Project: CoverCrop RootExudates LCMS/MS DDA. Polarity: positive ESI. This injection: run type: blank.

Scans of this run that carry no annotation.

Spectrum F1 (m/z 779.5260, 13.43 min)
pic 100.0780 intensité 4 / pic 117.0930 intensité 5 / pic 172.1100 intensité 3
pic 233.1712 intensité 3 / pic 269.1718 intensité 5 / pic 277.1344 intensité 4
pic 305.2098 intensité 4 / pic 307.2476 intensité 4 / pic 446.1264 intensité 5
pic 457.4077 intensité 3 / pic 478.3889 intensité 13 / pic 549.4573 intensité 3
pic 561.3687 intensité 3 / pic 571.9355 intensité 3 / pic 630.4814 intensité 4
pic 637.5963 intensité 5 / pic 677.6611 intensité 5 / pic 779.5341 intensité 100

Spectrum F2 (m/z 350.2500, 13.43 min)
pic 132.0692 intensité 40 / pic 175.0435 intensité 77 / pic 195.0664 intensité 37
pic 229.1695 intensité 44 / pic 239.0817 intensité 40 / pic 245.2104 intensité 40
pic 249.1067 intensité 46 / pic 251.1173 intensité 100 / pic 252.1632 intensité 47
pic 263.1619 intensité 35 / pic 268.2654 intensité 65 / pic 278.1866 intensité 70
pic 280.1762 intensité 60 / pic 280.6994 intensité 60 / pic 302.0538 intensité 42
pic 305.1582 intensité 47 / pic 307.2420 intensité 44 / pic 328.2647 intensité 63

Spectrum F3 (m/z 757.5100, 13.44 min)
pic 235.1394 intensité 1 / pic 416.7747 intensité 1 / pic 506.9120 intensité 2
pic 550.4743 intensité 2 / pic 577.8846 intensité 3 / pic 599.2404 intensité 5
pic 605.2188 intensité 1 / pic 633.4431 intensité 8 / pic 656.2812 intensité 1
pic 690.7153 intensité 2 / pic 701.9507 intensité 1 / pic 716.3892 intensité 1
pic 729.0289 intensité 3 / pic 744.4152 intensité 2 / pic 757.5148 intensité 100

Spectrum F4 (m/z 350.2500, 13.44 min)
pic 105.0373 intensité 27 / pic 122.0297 intensité 27 / pic 143.0974 intensité 40
pic 178.0676 intensité 62 / pic 195.1017 intensité 29 / pic 212.0275 intensité 33
pic 212.1476 intensité 37 / pic 223.1478 intensité 56 / pic 225.8295 intensité 36
pic 235.1315 intensité 42 / pic 236.2036 intensité 33 / pic 249.1041 intensité 33
pic 279.1584 intensité 29 / pic 281.1302 intensité 33 / pic 305.1791 intensité 41
pic 310.1507 intensité 33 / pic 334.2535 intensité 33 / pic 350.2527 intensité 100

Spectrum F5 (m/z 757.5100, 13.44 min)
pic 109.1092 intensité 3 / pic 117.0946 intensité 3 / pic 266.0428 intensité 2
pic 341.0237 intensité 2 / pic 347.1465 intensité 3 / pic 355.0285 intensité 3
pic 401.6626 intensité 2 / pic 429.0943 intensité 2 / pic 460.3095 intensité 2
pic 462.4046 intensité 3 / pic 469.4031 intensité 2 / pic 502.3555 intensité 2
pic 517.6965 intensité 2 / pic 519.4958 intensité 2 / pic 608.4883 intensité 2
pic 633.4666 intensité 7 / pic 706.2021 intensité 2 / pic 757.5188 intensité 100

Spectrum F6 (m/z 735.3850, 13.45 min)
pic 117.0936 intensité 100 / pic 191.1320 intensité 43 / pic 278.1895 intensité 33
pic 312.2225 intensité 43 / pic 340.3528 intensité 31 / pic 415.3885 intensité 31
pic 507.3105 intensité 48 / pic 517.2261 intensité 52 / pic 543.5560 intensité 41
pic 545.2329 intensité 55 / pic 553.3970 intensité 31 / pic 592.4600 intensité 36
pic 616.4605 intensité 34 / pic 643.1008 intensité 45

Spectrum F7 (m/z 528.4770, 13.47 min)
pic 57.0619 intensité 6 / pic 95.0887 intensité 5 / pic 109.1082 intensité 6
pic 132.0762 intensité 7 / pic 165.1700 intensité 7 / pic 244.2252 intensité 28
pic 266.2905 intensité 5 / pic 267.2840 intensité 14 / pic 269.7681 intensité 6
pic 284.2921 intensité 12 / pic 284.3060 intensité 26 / pic 285.2947 intensité 6
pic 348.3080 intensité 8 / pic 356.2446 intensité 6 / pic 483.4788 intensité 6
pic 492.4782 intensité 11 / pic 510.4890 intensité 100 / pic 511.4905 intensité 49

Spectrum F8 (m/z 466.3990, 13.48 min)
pic 83.0944 intensité 8 / pic 100.0716 intensité 5 / pic 100.0772 intensité 17
pic 100.1149 intensité 6 / pic 109.1066 intensité 5 / pic 111.0374 intensité 6
pic 128.0715 intensité 70 / pic 182.1606 intensité 17 / pic 183.1543 intensité 7
pic 210.1484 intensité 100 / pic 211.1541 intensité 6 / pic 252.1632 intensité 8
pic 284.2444 intensité 10 / pic 367.3214 intensité 6 / pic 385.1812 intensité 8
pic 385.1922 intensité 10 / pic 392.2361 intensité 6 / pic 425.2900 intensité 5

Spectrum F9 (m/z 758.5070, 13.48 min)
pic 108.0835 intensité 12 / pic 119.0886 intensité 11 / pic 121.9528 intensité 11
pic 191.0839 intensité 20 / pic 261.2613 intensité 13 / pic 354.2571 intensité 11
pic 458.2953 intensité 22 / pic 463.3019 intensité 13 / pic 585.1642 intensité 20
pic 594.4967 intensité 20 / pic 595.3351 intensité 16 / pic 596.5088 intensité 13
pic 607.1154 intensité 19 / pic 610.0252 intensité 20 / pic 615.2108 intensité 20
pic 628.3536 intensité 11 / pic 633.4550 intensité 100 / pic 678.4911 intensité 35

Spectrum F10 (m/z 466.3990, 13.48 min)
pic 100.0696 intensité 7 / pic 100.0772 intensité 9 / pic 100.1180 intensité 5
pic 110.0634 intensité 4 / pic 111.0459 intensité 19 / pic 128.0657 intensité 7
pic 128.0731 intensité 27 / pic 131.0620 intensité 5 / pic 133.0897 intensité 8
pic 182.1554 intensité 24 / pic 210.1524 intensité 100 / pic 211.1512 intensité 14
pic 327.0899 intensité 25

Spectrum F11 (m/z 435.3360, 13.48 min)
pic 77.0352 intensité 6 / pic 91.0572 intensité 22 / pic 96.0922 intensité 10
pic 98.9838 intensité 100 / pic 98.9938 intensité 19 / pic 107.0834 intensité 14
pic 122.1055 intensité 7 / pic 123.1218 intensité 8 / pic 137.1298 intensité 14
pic 145.0977 intensité 6 / pic 151.0253 intensité 6 / pic 181.0967 intensité 11
pic 219.1839 intensité 6 / pic 289.2901 intensité 6 / pic 345.3604 intensité 6
pic 383.3619 intensité 6 / pic 393.3203 intensité 9 / pic 394.3221 intensité 10

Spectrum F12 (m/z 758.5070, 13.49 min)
pic 157.1153 intensité 12 / pic 220.1784 intensité 30 / pic 282.0532 intensité 12
pic 289.2055 intensité 12 / pic 350.2756 intensité 10 / pic 457.3376 intensité 10
pic 473.5191 intensité 12 / pic 504.1179 intensité 12 / pic 547.3524 intensité 15
pic 582.5407 intensité 12 / pic 620.2263 intensité 10 / pic 633.4606 intensité 100
pic 634.4647 intensité 76 / pic 678.4850 intensité 31 / pic 691.3735 intensité 10
pic 744.1987 intensité 15

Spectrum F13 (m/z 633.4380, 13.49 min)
pic 199.1375 intensité 18 / pic 207.1187 intensité 27 / pic 207.1777 intensité 24
pic 250.2500 intensité 19 / pic 250.2655 intensité 19 / pic 282.2812 intensité 17
pic 288.1794 intensité 20 / pic 288.2450 intensité 19 / pic 324.8954 intensité 19
pic 459.3875 intensité 39 / pic 460.3322 intensité 19 / pic 485.3856 intensité 100
pic 491.2285 intensité 18 / pic 593.2488 intensité 17 / pic 596.4570 intensité 48
pic 598.5096 intensité 17 / pic 615.4681 intensité 20 / pic 616.6000 intensité 22

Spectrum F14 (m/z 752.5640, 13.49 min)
pic 117.0917 intensité 7 / pic 134.1210 intensité 4 / pic 175.1315 intensité 10
pic 175.1420 intensité 4 / pic 227.2040 intensité 100 / pic 228.2063 intensité 14
pic 233.1713 intensité 9 / pic 320.2479 intensité 5

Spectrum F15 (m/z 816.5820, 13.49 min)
pic 59.0447 intensité 7 / pic 111.0586 intensité 9 / pic 201.1141 intensité 16
pic 202.1028 intensité 6 / pic 221.0904 intensité 6 / pic 255.2111 intensité 8
pic 327.2549 intensité 100 / pic 384.2096 intensité 6 / pic 401.2087 intensité 6
pic 401.2215 intensité 9 / pic 403.6586 intensité 9 / pic 455.3090 intensité 6
pic 527.3560 intensité 90 / pic 527.3796 intensité 36 / pic 528.3640 intensité 11
pic 637.4005 intensité 6 / pic 770.5093 intensité 12 / pic 816.5886 intensité 6

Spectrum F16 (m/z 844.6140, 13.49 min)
pic 259.1486 intensité 6 / pic 316.2240 intensité 13 / pic 327.2415 intensité 6
pic 327.2576 intensité 6 / pic 328.2651 intensité 6 / pic 339.2829 intensité 7
pic 355.0592 intensité 9 / pic 384.2264 intensité 6 / pic 393.7638 intensité 8
pic 404.2360 intensité 8 / pic 439.3053 intensité 7 / pic 485.2648 intensité 7
pic 528.3867 intensité 9 / pic 529.2620 intensité 9 / pic 591.9075 intensité 11
pic 655.4016 intensité 7 / pic 800.5823 intensité 9 / pic 844.6208 intensité 100

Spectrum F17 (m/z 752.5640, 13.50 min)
pic 117.0904 intensité 5 / pic 227.2026 intensité 100 / pic 228.2017 intensité 5
pic 291.2128 intensité 4 / pic 407.2995 intensité 6

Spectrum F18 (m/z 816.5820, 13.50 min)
pic 101.0590 intensité 10 / pic 129.0519 intensité 5 / pic 255.1583 intensité 5
pic 265.1644 intensité 5 / pic 327.2539 intensité 100 / pic 328.2370 intensité 6
pic 328.2580 intensité 8 / pic 328.2679 intensité 19 / pic 401.2124 intensité 17
pic 412.1901 intensité 10 / pic 456.2985 intensité 5 / pic 527.3444 intensité 29
pic 527.3659 intensité 51 / pic 528.3615 intensité 25 / pic 546.3880 intensité 5
pic 588.4335 intensité 9 / pic 655.4074 intensité 10 / pic 816.5838 intensité 17

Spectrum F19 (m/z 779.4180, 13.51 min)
pic 157.1259 intensité 2 / pic 170.1170 intensité 1 / pic 193.8360 intensité 3
pic 227.2035 intensité 1 / pic 283.2594 intensité 1 / pic 305.2345 intensité 1
pic 322.2642 intensité 1 / pic 413.8957 intensité 1 / pic 459.5556 intensité 2
pic 465.3466 intensité 1 / pic 479.4696 intensité 2 / pic 494.1896 intensité 1
pic 494.2369 intensité 3 / pic 503.1655 intensité 2 / pic 592.5082 intensité 1
pic 665.4969 intensité 1 / pic 735.3521 intensité 4 / pic 779.4236 intensité 100

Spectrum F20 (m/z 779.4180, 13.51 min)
pic 115.0786 intensité 1 / pic 210.1503 intensité 1 / pic 227.2060 intensité 1
pic 228.1954 intensité 1 / pic 228.2042 intensité 1 / pic 282.0624 intensité 1
pic 396.3888 intensité 1 / pic 424.2666 intensité 1 / pic 472.2769 intensité 1
pic 477.3276 intensité 1 / pic 493.3930 intensité 1 / pic 496.3412 intensité 2
pic 503.3125 intensité 3 / pic 597.4913 intensité 1 / pic 607.5190 intensité 4
pic 705.2718 intensité 1 / pic 772.9220 intensité 2 / pic 779.4225 intensité 100

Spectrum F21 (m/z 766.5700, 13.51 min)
pic 115.0806 intensité 62 / pic 117.0911 intensité 43 / pic 159.1379 intensité 26
pic 167.1295 intensité 38 / pic 175.1268 intensité 27 / pic 175.1404 intensité 33
pic 186.1247 intensité 30 / pic 195.1482 intensité 34 / pic 231.1596 intensité 30
pic 264.1813 intensité 29 / pic 287.2645 intensité 27 / pic 295.2569 intensité 24
pic 329.2057 intensité 48 / pic 385.3221 intensité 24 / pic 407.3002 intensité 69
pic 492.4028 intensité 100 / pic 732.5388 intensité 35 / pic 761.5765 intensité 33

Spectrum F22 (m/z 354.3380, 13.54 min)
pic 67.0559 intensité 50 / pic 74.0622 intensité 63 / pic 93.0712 intensité 46
pic 145.1052 intensité 44 / pic 148.1231 intensité 46 / pic 170.0916 intensité 52
pic 172.1153 intensité 100 / pic 186.1839 intensité 46 / pic 189.1464 intensité 50
pic 190.1636 intensité 50 / pic 192.1026 intensité 44 / pic 212.0668 intensité 46
pic 226.1264 intensité 54 / pic 258.1024 intensité 54 / pic 282.2136 intensité 59
pic 284.2959 intensité 50 / pic 285.1023 intensité 52 / pic 311.1832 intensité 59

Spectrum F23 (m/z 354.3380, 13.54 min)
pic 59.0524 intensité 40 / pic 116.0426 intensité 44 / pic 116.1050 intensité 36
pic 120.0807 intensité 35 / pic 123.1129 intensité 42 / pic 130.1201 intensité 82
pic 130.1309 intensité 100 / pic 133.0892 intensité 47 / pic 137.1426 intensité 53
pic 145.0281 intensité 44 / pic 170.1063 intensité 36 / pic 192.1012 intensité 49
pic 192.1097 intensité 35 / pic 197.2337 intensité 42 / pic 214.0656 intensité 36
pic 222.2243 intensité 36 / pic 247.0914 intensité 60 / pic 254.8658 intensité 47

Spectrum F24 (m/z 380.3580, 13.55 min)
pic 298.3127 intensité 100 / pic 299.3094 intensité 7 / pic 299.3216 intensité 4
pic 340.3730 intensité 4

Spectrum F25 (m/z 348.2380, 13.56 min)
pic 108.0565 intensité 19 / pic 111.0457 intensité 16 / pic 157.0982 intensité 19
pic 233.0931 intensité 11 / pic 248.1566 intensité 100 / pic 262.1540 intensité 12
pic 277.1854 intensité 14 / pic 277.1967 intensité 29 / pic 302.2126 intensité 14
pic 319.2436 intensité 11 / pic 348.2355 intensité 50

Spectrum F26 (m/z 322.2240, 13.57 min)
pic 78.9840 intensité 44 / pic 85.0321 intensité 49 / pic 97.0997 intensité 47
pic 117.0679 intensité 40 / pic 170.0396 intensité 42 / pic 196.1068 intensité 49
pic 196.1146 intensité 74 / pic 198.1299 intensité 64 / pic 209.1363 intensité 51
pic 210.1295 intensité 47 / pic 211.1387 intensité 49 / pic 222.1248 intensité 40
pic 237.1390 intensité 40 / pic 251.1686 intensité 100 / pic 263.1724 intensité 71
pic 265.0233 intensité 42 / pic 266.0216 intensité 62 / pic 320.2469 intensité 76

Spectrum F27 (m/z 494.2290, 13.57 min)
pic 142.0511 intensité 6 / pic 177.1652 intensité 5 / pic 224.9374 intensité 9
pic 224.9487 intensité 20 / pic 224.9570 intensité 16 / pic 299.2807 intensité 7
pic 435.4054 intensité 6 / pic 450.2681 intensité 100 / pic 451.2691 intensité 14
pic 453.3572 intensité 4

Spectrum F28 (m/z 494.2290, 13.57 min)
pic 224.9456 intensité 54 / pic 259.1408 intensité 4 / pic 298.2732 intensité 5
pic 439.2137 intensité 12 / pic 450.2649 intensité 100 / pic 451.2779 intensité 24
pic 494.2317 intensité 7

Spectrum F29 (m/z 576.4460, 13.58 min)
pic 73.0349 intensité 15 / pic 105.0005 intensité 100 / pic 105.0066 intensité 81
pic 106.0102 intensité 10 / pic 107.0134 intensité 7 / pic 111.1170 intensité 15
pic 123.0157 intensité 17 / pic 125.1321 intensité 8 / pic 273.1937 intensité 8
pic 291.2017 intensité 36 / pic 345.2101 intensité 87 / pic 345.2271 intensité 33
pic 346.2188 intensité 9 / pic 408.7824 intensité 6 / pic 531.3420 intensité 9
pic 531.4147 intensité 57 / pic 532.4005 intensité 28 / pic 532.4178 intensité 10

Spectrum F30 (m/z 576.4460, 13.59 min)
pic 85.1048 intensité 4 / pic 105.0012 intensité 100 / pic 111.1139 intensité 7
pic 111.1246 intensité 6 / pic 123.0124 intensité 11 / pic 167.1908 intensité 4
pic 273.1904 intensité 15 / pic 291.1968 intensité 8 / pic 345.2062 intensité 39
pic 531.4039 intensité 22 / pic 532.4227 intensité 13
